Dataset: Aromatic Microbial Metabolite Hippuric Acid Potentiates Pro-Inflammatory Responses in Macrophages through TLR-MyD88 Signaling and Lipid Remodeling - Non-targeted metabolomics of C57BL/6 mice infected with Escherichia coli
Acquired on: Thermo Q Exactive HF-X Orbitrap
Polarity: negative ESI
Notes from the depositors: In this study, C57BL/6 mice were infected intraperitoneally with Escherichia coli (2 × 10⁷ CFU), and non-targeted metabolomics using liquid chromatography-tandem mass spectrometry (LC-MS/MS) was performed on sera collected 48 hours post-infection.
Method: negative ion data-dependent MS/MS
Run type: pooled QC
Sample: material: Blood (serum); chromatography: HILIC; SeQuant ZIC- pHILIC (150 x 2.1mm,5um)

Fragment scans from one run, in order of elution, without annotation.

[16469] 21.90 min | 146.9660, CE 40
58.169 : 10
60.178 : 10
61.441 : 10
61.879 : 12
61.988 : 100
73.520 : 12
133.610 : 10

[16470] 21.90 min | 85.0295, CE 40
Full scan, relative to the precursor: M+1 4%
77.216 : 14
80.750 : 11
85.029 : 100

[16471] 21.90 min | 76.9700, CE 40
52.068 : 1
59.967 : 2
59.985 : 1
76.970 : 100

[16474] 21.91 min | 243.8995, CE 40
61.988 : 100
93.035 : 5
138.020 : 7
151.912 : 3
197.907 : 19
243.899 : 35

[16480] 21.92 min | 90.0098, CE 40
67.854 : 1
70.240 : 1
90.010 : 100

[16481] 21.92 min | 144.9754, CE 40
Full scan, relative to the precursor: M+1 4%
61.072 : 90
77.142 : 96
78.822 : 88
109.394 : 100

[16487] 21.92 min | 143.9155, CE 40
64.006 : 41
99.926 : 100

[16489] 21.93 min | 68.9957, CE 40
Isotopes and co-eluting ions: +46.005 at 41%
54.078 : 7
68.996 : 100

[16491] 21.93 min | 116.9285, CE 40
100.926 : 100

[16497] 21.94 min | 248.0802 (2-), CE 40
60.958 : 5
61.988 : 14
67.975 : 5
73.091 : 5
79.958 : 7
83.061 : 6
97.879 : 6
134.306 : 5
176.994 : 10
184.002 : 94
184.506 : 8
248.081 : 100
258.715 : 6

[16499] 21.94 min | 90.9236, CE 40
59.967 : 7
74.991 : 100
90.924 : 15

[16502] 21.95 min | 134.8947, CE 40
99.926 : 6
109.005 : 4
134.895 : 100

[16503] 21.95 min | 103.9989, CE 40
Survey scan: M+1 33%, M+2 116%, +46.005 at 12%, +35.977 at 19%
60.009 : 95
73.728 : 84
76.697 : 94
81.368 : 100
86.224 : 85
102.070 : 81

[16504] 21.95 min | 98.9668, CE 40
75.588 : 100

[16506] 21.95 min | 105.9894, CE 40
51.007 : 25
56.430 : 27
59.326 : 23
59.996 : 100
63.511 : 23
72.729 : 25
78.959 : 77

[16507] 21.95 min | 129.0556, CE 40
85.563 : 100
123.722 : 99

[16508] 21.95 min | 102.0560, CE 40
54.037 : 44
61.988 : 90
73.030 : 51
79.061 : 47
102.056 : 100

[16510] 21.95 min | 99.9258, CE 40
64.888 : 6
84.615 : 6
90.253 : 6
96.268 : 6
99.926 : 100

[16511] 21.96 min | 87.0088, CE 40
72.051 : 60
78.959 : 100
87.009 : 70

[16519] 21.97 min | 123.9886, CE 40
58.540 : 85
63.388 : 87
64.223 : 100
78.942 : 95
102.028 : 99

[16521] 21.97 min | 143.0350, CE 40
55.107 : 100
67.615 : 85
131.456 : 93
131.858 : 87

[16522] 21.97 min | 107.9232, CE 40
52.492 : 19
70.222 : 26
86.784 : 17
90.467 : 20
99.926 : 100

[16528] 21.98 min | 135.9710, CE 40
80.965 : 22
109.942 : 52
135.971 : 100

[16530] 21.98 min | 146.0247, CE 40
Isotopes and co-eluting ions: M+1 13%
57.180 : 29
70.123 : 23
77.747 : 26
93.787 : 27
99.694 : 26
106.346 : 29
146.025 : 100

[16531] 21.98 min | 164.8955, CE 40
62.940 : 2
74.991 : 6
89.007 : 2
93.911 : 2
106.079 : 3
121.030 : 31
136.053 : 4
147.893 : 4
149.009 : 74
164.896 : 100

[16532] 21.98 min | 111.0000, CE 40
65.999 : 53
71.084 : 14
111.000 : 100

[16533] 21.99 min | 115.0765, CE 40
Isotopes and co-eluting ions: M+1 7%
57.953 : 6
67.824 : 6
99.926 : 100
111.173 : 6
112.477 : 5

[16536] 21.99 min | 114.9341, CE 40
71.050 : 3
80.988 : 2
97.931 : 28
114.934 : 100

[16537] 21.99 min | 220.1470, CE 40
55.039 : 1
55.044 : 1
55.047 : 1
148.053 : 6
205.124 : 31
220.147 : 100

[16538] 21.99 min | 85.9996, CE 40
56.240 : 5
86.000 : 100

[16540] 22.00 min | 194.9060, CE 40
107.014 : 8
116.928 : 4
117.929 : 7
125.024 : 6
135.009 : 31
136.168 : 3
153.007 : 3
153.019 : 9
160.892 : 4
177.895 : 94
178.903 : 11
181.002 : 100

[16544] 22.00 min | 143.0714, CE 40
140.077 : 100

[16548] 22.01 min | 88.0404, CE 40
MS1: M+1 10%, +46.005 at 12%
65.258 : 38
73.224 : 35
74.000 : 34
88.040 : 100

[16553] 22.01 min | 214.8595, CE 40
68.045 : 10
86.935 : 10
90.924 : 33
114.934 : 48
116.929 : 64
197.857 : 100
206.050 : 11
214.860 : 87

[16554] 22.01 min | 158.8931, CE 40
80.917 : 3
97.066 : 3
115.076 : 6
141.890 : 5
155.198 : 2
158.893 : 100

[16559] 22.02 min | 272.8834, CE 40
61.988 : 9
116.929 : 100
272.883 : 35

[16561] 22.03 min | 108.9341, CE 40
51.016 : 19
90.923 : 100

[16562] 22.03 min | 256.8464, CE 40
99.926 : 5
116.929 : 100
156.895 : 6

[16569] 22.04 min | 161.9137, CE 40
115.921 : 100
161.914 : 17

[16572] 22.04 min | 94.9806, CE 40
62.826 : 3
74.016 : 3
77.970 : 100
86.436 : 3

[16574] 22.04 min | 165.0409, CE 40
74.991 : 10
91.022 : 4
97.876 : 3
121.030 : 35
136.053 : 5
147.892 : 6
149.010 : 100
165.042 : 20

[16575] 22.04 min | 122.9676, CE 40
60.503 : 55
72.310 : 55
74.281 : 47
78.959 : 100
81.364 : 53

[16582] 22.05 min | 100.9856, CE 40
56.995 : 100
61.710 : 49
66.692 : 50

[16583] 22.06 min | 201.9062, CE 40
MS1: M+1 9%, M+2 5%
99.926 : 4
116.929 : 100

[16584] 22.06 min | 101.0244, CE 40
56.996 : 100
62.114 : 47
65.535 : 54

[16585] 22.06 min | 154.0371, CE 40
61.988 : 23
66.010 : 8
85.004 : 58
88.000 : 14
94.039 : 7
102.031 : 7
107.927 : 7
127.026 : 100
154.038 : 26

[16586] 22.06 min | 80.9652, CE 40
75.116 : 4
75.532 : 6
80.965 : 100

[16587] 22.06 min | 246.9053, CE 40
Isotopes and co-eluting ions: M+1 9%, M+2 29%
51.071 : 4
61.988 : 4
228.193 : 8
246.906 : 100

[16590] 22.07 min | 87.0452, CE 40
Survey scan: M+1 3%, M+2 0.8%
68.910 : 4
70.510 : 4
87.045 : 100

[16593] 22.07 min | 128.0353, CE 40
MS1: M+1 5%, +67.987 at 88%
51.488 : 25
52.871 : 28
74.814 : 28
106.451 : 27
128.036 : 100

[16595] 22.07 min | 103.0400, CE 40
53.034 : 84
54.789 : 80
62.343 : 100
